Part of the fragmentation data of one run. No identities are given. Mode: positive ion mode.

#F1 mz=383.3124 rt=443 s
Tall [over 50%] | 383.3138
Medium [15 to 50%] | 117.0685 131.0831 134.0945 150.0492 160.0126 172.1114 175.1457 186.1226 198.1300 199.0668 227.1507 259.1046 279.2520 296.3385 322.0740 324.3246 356.0290

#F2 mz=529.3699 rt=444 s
Tall [over 50%] | 529.3711
Medium [15 to 50%] | 105.0012 193.0420 484.3939
Short [up to 15%] | 119.0885 149.1340 167.1193 195.1188 255.9364 259.1785 275.1961 282.1500 328.8677 339.1542 483.3344 486.4154 515.4069 524.1964

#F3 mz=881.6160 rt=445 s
Tall [over 50%] | 881.6137
Medium [15 to 50%] | 123.1141 173.0921 184.0999 214.0973 243.9363 250.1836 355.9016 368.3506 381.3633 406.8330 413.2613 425.7884 463.1888 515.3255 595.0546 802.3513 877.5984

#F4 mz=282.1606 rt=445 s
Tall [over 50%] | 106.0530 107.0530 120.0534 123.0797 154.0595 163.1071 183.0665 226.0988 282.1643
Medium [15 to 50%] | 119.0603 120.0914 132.0620 135.0818 137.8543 152.0625 156.0695 196.0747 240.1463

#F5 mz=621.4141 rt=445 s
Tall [over 50%] | 621.4164
Medium [15 to 50%] | 107.9689 117.0944 151.1460 171.1155 190.0314 217.0047 307.2330 321.1320 322.1743 324.0848 341.0886 349.9900 362.1883 563.3762 618.4674 618.8894 619.3893

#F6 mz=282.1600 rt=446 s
Tall [over 50%] | 107.0466 119.0867 120.0564 135.0820 154.0658 155.0751 181.0866 226.0954 227.0953
Medium [15 to 50%] | 121.0600 129.0743 130.0734 152.0699 180.0736 184.0783 210.0924 250.1364 268.1139

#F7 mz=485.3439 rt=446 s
Tall [over 50%] | 485.3417
Medium [15 to 50%] | 100.1396 133.1031 163.1702 177.1667 188.1430 212.0607 213.0938 250.1490 286.1324 289.0959 311.2721 329.1096 333.1769 334.9850 351.2310 362.0785 466.2265

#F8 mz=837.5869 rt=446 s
Tall [over 50%] | 837.5835
Medium [15 to 50%] | 175.1301 265.9737 373.2332 598.8137 727.4670 803.0167 836.0697
Short [up to 15%] | 135.0852 198.9462 208.0827 218.9677 408.2232 477.2453 516.6774 536.1205 801.0157 836.0499

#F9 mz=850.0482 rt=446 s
Tall [over 50%] | 808.0072
Medium [15 to 50%] | 133.9817 287.1399 305.1643 309.2668 369.7768 398.2794 420.2697 452.9443 468.2916 513.3350 568.6417 658.0618 846.0942
Short [up to 15%] | 185.1086 411.9434 504.7044 806.6587

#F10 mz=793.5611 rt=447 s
Tall [over 50%] | 793.5627
Short [up to 15%] | 130.1574 191.1303 202.8703 218.9205 245.1376 247.1266 265.1238 265.9541 271.1793 307.1248 319.1518 430.1362 467.8048 492.1870 501.2939 501.3785 506.3465

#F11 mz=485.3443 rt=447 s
Tall [over 50%] | 485.3384
Medium [15 to 50%] | 161.1300 169.8966 170.0964 186.1199 207.1248 213.0094 215.1965 258.7396 365.1677 368.2740 385.2403 385.2872 391.3309 405.1325 483.2817 483.3506 483.3790

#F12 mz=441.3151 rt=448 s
Tall [over 50%] | 97.0998 128.9522 156.1715 206.8814 207.0275 251.1668 277.1840 296.2530 300.2540 318.7396 353.1658 357.1342 385.2873 399.2730 441.3141
Medium [15 to 50%] | 142.9386 368.2092 438.3066

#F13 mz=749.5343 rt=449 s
Tall [over 50%] | 749.5333
Short [up to 15%] | 58.9182 133.0881 184.8900 205.0818 256.0829 331.1419 402.2374 447.2228 501.3163 570.1661 577.3315 582.3830 664.4337 698.0364 724.2443 746.5999 746.7542

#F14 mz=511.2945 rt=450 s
Tall [over 50%] | 511.2933
Medium [15 to 50%] | 179.1084 229.1525 261.1816 275.1190 284.2969 309.1896 443.3377 508.4760
Short [up to 15%] | 272.8206 277.1242 316.7987 326.2955 339.1870 410.8128 472.3530 485.2964 496.4704

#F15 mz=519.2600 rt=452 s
Tall [over 50%] | 519.2593
Medium [15 to 50%] | 479.2658
Short [up to 15%] | 133.0708 171.1440 171.8320 211.0876 250.1738 251.1356 266.1714 297.0273 297.6726 363.1692 417.2151 442.0643 457.1298 480.2726 481.2771 517.3684

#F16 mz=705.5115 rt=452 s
Tall [over 50%] | 705.5104
Medium [15 to 50%] | 182.9645 211.1686 519.2728
Short [up to 15%] | 207.0873 255.1152 296.1910 302.0462 325.1243 350.9807 365.1674 366.8885 504.8110 587.3882 660.4883 670.4540 684.4147 702.1273

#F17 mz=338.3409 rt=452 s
Tall [over 50%] | 121.1037 149.1290 224.1429 308.1368 336.6696
Medium [15 to 50%] | 95.0862 120.0634 133.0868 135.1127 158.9493 160.9707 177.1665 201.1501 205.1985 224.1160 242.1271 254.2925 336.2351

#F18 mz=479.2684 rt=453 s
Tall [over 50%] | 479.2671
Medium [15 to 50%] | 251.0464 252.0475
Short [up to 15%] | 91.0543 171.1076 240.2479 260.2047 265.1432 308.1124 309.1171 363.2052 364.1781 365.1814 457.8837 465.2856 476.3193 477.3255 477.5233

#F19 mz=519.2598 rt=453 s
Tall [over 50%] | 519.2583
Medium [15 to 50%] | 479.2683 480.2683
Short [up to 15%] | 198.0628 209.1261 237.0840 251.0495 251.1318 252.0478 345.1641 363.1632 378.8990 400.4549 403.2438 419.2180 479.3360 481.2707 503.2353

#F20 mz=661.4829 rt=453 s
Tall [over 50%] | 661.4781
Medium [15 to 50%] | 383.1328 519.2557
Short [up to 15%] | 107.9627 210.1952 235.1633 249.1205 278.9728 291.1638 341.0848 400.8413 495.2722 497.2730 604.4127 626.9064 658.4138 658.9297 659.7218

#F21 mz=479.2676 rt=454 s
Tall [over 50%] | 251.0470 479.2647
Medium [15 to 50%] | 68.9608 142.9956 147.1186 225.0916 233.0317 251.1256 252.0506 270.0628 364.1777 371.7950 477.3015
Short [up to 15%] | 72.9387 107.9689 241.0383 253.0526 309.1187

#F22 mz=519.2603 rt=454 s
Tall [over 50%] | 519.2591
Medium [15 to 50%] | 479.2670
Short [up to 15%] | 109.1031 115.0743 120.0526 144.9228 196.8350 252.1486 291.1094 299.3440 338.7949 359.4094 363.1660 363.3215 435.8431 436.3709 444.2517 516.4102

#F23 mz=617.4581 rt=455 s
Tall [over 50%] | 617.4554
Short [up to 15%] | 119.0863 139.8901 151.0701 175.1247 181.2001 203.1822 226.8119 264.0716 294.1737 310.1633 328.3083 390.2686 423.1310 533.2143 555.3828 612.9714 615.4011

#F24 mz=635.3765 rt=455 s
Tall [over 50%] | 251.0905 575.3451 576.3835 632.4340 635.3830
Medium [15 to 50%] | 102.9635 127.0382 131.0886 166.0993 186.8347 187.0715 191.0643 211.0969 252.1002 269.1003 271.1111 534.9825 633.4495

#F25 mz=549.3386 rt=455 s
Tall [over 50%] | 549.3396
Medium [15 to 50%] | 95.0087 119.9581 137.1377 151.0743 161.0605 172.1036 183.9405 185.0804 198.0796 225.0735 433.2557 437.2203 439.2423 489.2989 490.3149 491.3879 547.3491

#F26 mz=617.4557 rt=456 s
Tall [over 50%] | 617.4536
Medium [15 to 50%] | 119.0841 129.9871 133.9839 156.0172 182.0907 182.1310 212.1185 309.3330 322.9891 372.1263 390.2021 415.9235 444.2558 469.3212 551.3469 561.0350 581.8784

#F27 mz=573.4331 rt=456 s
Tall [over 50%] | 573.4305
Short [up to 15%] | 101.8678 107.0876 119.0863 158.9670 201.1700 206.0891 267.1694 346.7916 349.1934 352.1265 395.2701 416.4432 417.2438 418.2648 437.4234 488.2868 509.1539

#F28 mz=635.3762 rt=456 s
Tall [over 50%] | 205.0858 223.0968 251.0920 269.1004 632.4417 635.3717
Medium [15 to 50%] | 75.9540 119.1428 141.0695 144.9874 172.1140 187.0756 189.0846 207.1007 233.0808 519.2748 633.1430 633.4501

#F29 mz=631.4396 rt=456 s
Tall [over 50%] | 631.4379
Medium [15 to 50%] | 187.0744 205.0874 209.0813 225.0450 241.0785 249.0482 251.0931 269.1001 299.0686 325.1675 587.8662
Short [up to 15%] | 117.0706 169.0467 222.1806 329.2430 343.0135 539.3185

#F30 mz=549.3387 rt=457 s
Tall [over 50%] | 117.9582 133.0666 151.0757 161.0594 179.0724 189.0538 207.0643 225.0740 489.3183 549.3406
Medium [15 to 50%] | 123.0897 162.0574 165.0518 197.0810 226.0769 281.1364 377.1985 547.3458

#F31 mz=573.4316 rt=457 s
Tall [over 50%] | 573.4277
Medium [15 to 50%] | 109.1031 185.9543 230.9642 243.1814 253.8771 287.1465 381.1144 414.2570 436.9491 455.7142 461.3027 519.2408 540.3128 571.4973
Short [up to 15%] | 156.0719 460.2974 548.1550

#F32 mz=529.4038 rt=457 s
Tall [over 50%] | 529.4067
Medium [15 to 50%] | 133.0663 207.0694
Short [up to 15%] | 58.9258 111.1164 150.0054 161.0609 203.1822 225.0795 226.0511 243.0945 275.0540 275.1167 308.2139 339.1504 378.7169 408.2994 487.3110

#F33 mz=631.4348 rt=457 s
Tall [over 50%] | 205.0924 223.1429 308.1474 572.3873 585.4335 631.4342
Medium [15 to 50%] | 172.0540 177.0898 190.0614 199.1792 200.1467 218.0526 251.0883 280.1564 357.0926 431.2472 503.8460 629.4405

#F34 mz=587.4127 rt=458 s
Tall [over 50%] | 587.4108
Medium [15 to 50%] | 519.2590
Short [up to 15%] | 115.0764 156.0694 162.1320 184.8892 194.0914 295.2534 328.1785 399.2013 463.2528 476.1412 485.3578 511.7756 520.2626 544.1571 548.3041 585.5090

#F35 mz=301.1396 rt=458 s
Tall [over 50%] | 91.0556 107.0835 132.0877 158.0024 170.1094 172.1141 183.1774 185.1193 194.0914 197.1144 212.0808 299.1980
Medium [15 to 50%] | 114.9206 168.0803 212.2327 214.1088 254.1975 267.0068

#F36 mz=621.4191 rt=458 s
Tall [over 50%] | 621.4201
Medium [15 to 50%] | 116.0671 140.1421 150.1297 207.1104 242.0901 248.1226 250.1457 311.2888 416.4555 497.2868 519.2817 593.2302 603.9136 606.5283 618.4119 619.3973 619.4619

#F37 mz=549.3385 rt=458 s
Tall [over 50%] | 161.0580 189.0558 207.0667 225.0741 549.3413
Medium [15 to 50%] | 133.0646 134.0645 135.0838 137.0585 151.0740 162.0639 167.0692 179.0701 208.0651 377.1940 489.3164 490.3199 491.3253

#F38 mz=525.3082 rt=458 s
Tall [over 50%] | 189.0503 215.1527 236.1533 275.1182 525.3098
Medium [15 to 50%] | 95.0882 137.1284 151.0823 166.0634 207.0617 252.8665 254.2483 281.0543 298.3428 349.1674 381.3164 434.3153 523.3170

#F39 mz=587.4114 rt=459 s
Tall [over 50%] | 587.4095
Medium [15 to 50%] | 151.9741 249.1174 329.2466
Short [up to 15%] | 124.1209 155.0913 163.1498 179.1084 208.2118 305.1015 368.2166 368.8815 406.8247 419.2228 489.2593 499.6819 555.5235 583.8918

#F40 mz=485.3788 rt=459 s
Tall [over 50%] | 485.3811
Short [up to 15%] | 102.0446 119.0885 121.1038 135.1128 137.1308 145.0570 163.1472 193.8558 233.1593 277.1342 324.2781 356.1793 373.3560 427.2185 429.2697 436.8533 482.2932

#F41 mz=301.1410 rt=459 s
Tall [over 50%] | 91.0125 91.0505 184.1133 278.1722 299.2043
Medium [15 to 50%] | 87.8953 113.0613 169.0933 170.2028 170.8630 173.0344 200.1016 200.1410 210.1346 224.1549 225.1304 225.1901 257.0998

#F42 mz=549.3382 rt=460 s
Tall [over 50%] | 139.0780 167.0690 179.0739 185.0809 207.0665 225.0749 439.2348 546.3707 549.3414
Medium [15 to 50%] | 95.0922 121.0650 161.0574 209.0858 395.4682 437.2188 491.3323 511.4097 547.3613

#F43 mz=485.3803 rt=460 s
Tall [over 50%] | 485.3792
Medium [15 to 50%] | 150.1005
Short [up to 15%] | 128.9500 129.9894 142.9437 158.9646 165.1644 177.0845 183.1775 197.0139 254.7247 294.1021 349.2494 355.1322 411.2770 442.3326 460.3788 483.1856

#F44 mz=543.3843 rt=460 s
Tall [over 50%] | 543.3863
Short [up to 15%] | 139.0752 147.0438 156.1341 157.0257 175.1353 176.1456 183.0662 185.0869 190.0972 207.0661 235.1238 258.1274 370.2675 432.2334 485.3755 504.3378 540.3885

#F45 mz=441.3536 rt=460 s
Tall [over 50%] | 441.3525
Medium [15 to 50%] | 105.0665 111.0409 129.9962 160.1134 258.1797 369.1455 369.3673 414.2450
Short [up to 15%] | 115.9064 242.1645 250.1647 277.9533 359.2473 372.1688 373.2293 394.4279 416.2689

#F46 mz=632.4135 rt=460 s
Tall [over 50%] | 293.1710 632.4136
Medium [15 to 50%] | 123.0832 131.0547 158.9621 177.0898 185.8920 216.0973 266.1418 266.9939 268.0258 325.1462 345.1588 346.7432 355.0650 572.3986 629.5754 630.4121

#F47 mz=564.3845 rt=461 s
Tall [over 50%] | 142.9314 158.9647 259.1400 267.9085 319.8741 329.8574 445.2383 550.5530 561.7286 564.3830
Medium [15 to 50%] | 79.0023 174.0702 219.1739 333.3912 468.4035 520.3665 561.3682 562.5018

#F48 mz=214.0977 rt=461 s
Tall [over 50%] | 116.0479 141.0460 171.1076 173.0580 183.0937 197.1084
Medium [15 to 50%] | 72.0946 114.0943 156.0794 169.0816 169.1011 172.0917 173.1026 180.0794 181.7901 184.1053 198.1106 199.1259

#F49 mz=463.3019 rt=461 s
Tall [over 50%] | 463.3001
Medium [15 to 50%] | 106.0767 235.1879 256.9724 351.1776
Short [up to 15%] | 95.0883 111.0451 149.1365 196.9776 223.1401 236.1015 251.0785 257.2149 277.1079 352.1882 353.1809 407.2266 460.3116

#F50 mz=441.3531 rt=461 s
Tall [over 50%] | 441.3532
Medium [15 to 50%] | 107.0486 109.0678 127.1101 153.0535 175.0880 181.0449 183.0779 188.0993 191.0754 196.9972 243.0668 244.1509 267.0655 297.2371 413.2371 427.2271 439.2823

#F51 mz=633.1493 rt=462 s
Tall [over 50%] | 633.1494
Medium [15 to 50%] | 140.0479 211.0948 232.9711 266.9963 270.1154 344.1834 361.0209 375.2046 474.7919 516.3563 629.5109 630.3951 631.4236 631.4303
Short [up to 15%] | 283.0936 460.2572 517.3156

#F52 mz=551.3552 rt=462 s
Tall [over 50%] | 165.0550 437.2076 549.3460
Medium [15 to 50%] | 120.9769 121.0621 123.0810 129.9849 163.0737 193.0614 201.0912 207.0685 215.1441 227.0999 229.1139 263.1896 377.1965 425.2178 548.3465

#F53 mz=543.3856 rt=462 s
Tall [over 50%] | 543.3777
Medium [15 to 50%] | 115.9664 138.1372 146.9811 150.1030 225.1186 236.1351 238.2256 277.1476 292.1973 341.3130 358.1732 359.8853 434.2426 449.6506 464.2776 506.3961 540.3287

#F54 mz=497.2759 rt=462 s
Tall [over 50%] | 64.0087 96.0944 135.1199 149.0976 167.1399 184.8920 189.7873 195.0974 209.1608 223.0836 230.2420 343.8069 413.3140 414.4639 426.8117 459.3076 495.0129 495.3556

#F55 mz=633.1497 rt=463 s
Tall [over 50%] | 633.1464
Medium [15 to 50%] | 184.8775 225.0540 226.0464 267.0110 355.0546 356.0714 357.0646 631.4008
Short [up to 15%] | 199.1483 255.1632 266.9841 286.0110 353.1844 391.2758 412.1613 415.8060 521.2839

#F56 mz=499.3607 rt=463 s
Tall [over 50%] | 499.3568
Medium [15 to 50%] | 165.0800 197.0725 202.1311 232.0939 243.1287 298.1676 306.9888 332.7700 384.1863 407.9095 426.2894 445.2718 453.3423 453.5118 496.4891 497.2884 497.4245

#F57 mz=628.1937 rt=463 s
Tall [over 50%] | 149.0416 207.0321 223.0633 225.0451 267.0023 281.0515 299.0626 355.0630 356.0649 357.0626 359.0333
Medium [15 to 50%] | 130.1483 184.8884 220.1266 227.0448 233.1715 354.2175 626.5547

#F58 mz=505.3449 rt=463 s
Tall [over 50%] | 393.2179 505.3400
Medium [15 to 50%] | 104.0935 164.0051 169.9459 184.8932 215.0797 245.1158 252.8671 282.0597 347.2102 355.0909 391.2050 394.2262 401.0287 437.3278 503.3219 503.3586

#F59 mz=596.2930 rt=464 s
Tall [over 50%] | 596.2894
Short [up to 15%] | 123.1207 163.1498 175.1036 185.0814 199.0949 331.1643 371.1595 374.1987 385.2324 386.6557 396.3392 442.2153 453.7873 476.2758 485.0641 497.2639 497.3020

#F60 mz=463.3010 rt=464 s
Tall [over 50%] | 463.2993
Medium [15 to 50%] | 106.0685 147.1113 156.0769 167.9977 207.0245 237.8753 239.0586 261.1462 261.2492 289.1601 317.1779 351.1697 352.1701 353.1843 394.3447 460.2888 461.3774

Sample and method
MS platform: maXis
Run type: standard
Dose: 10 µM
Extract: methanol
Study: NIH Pharmacologically Active Library
Accession: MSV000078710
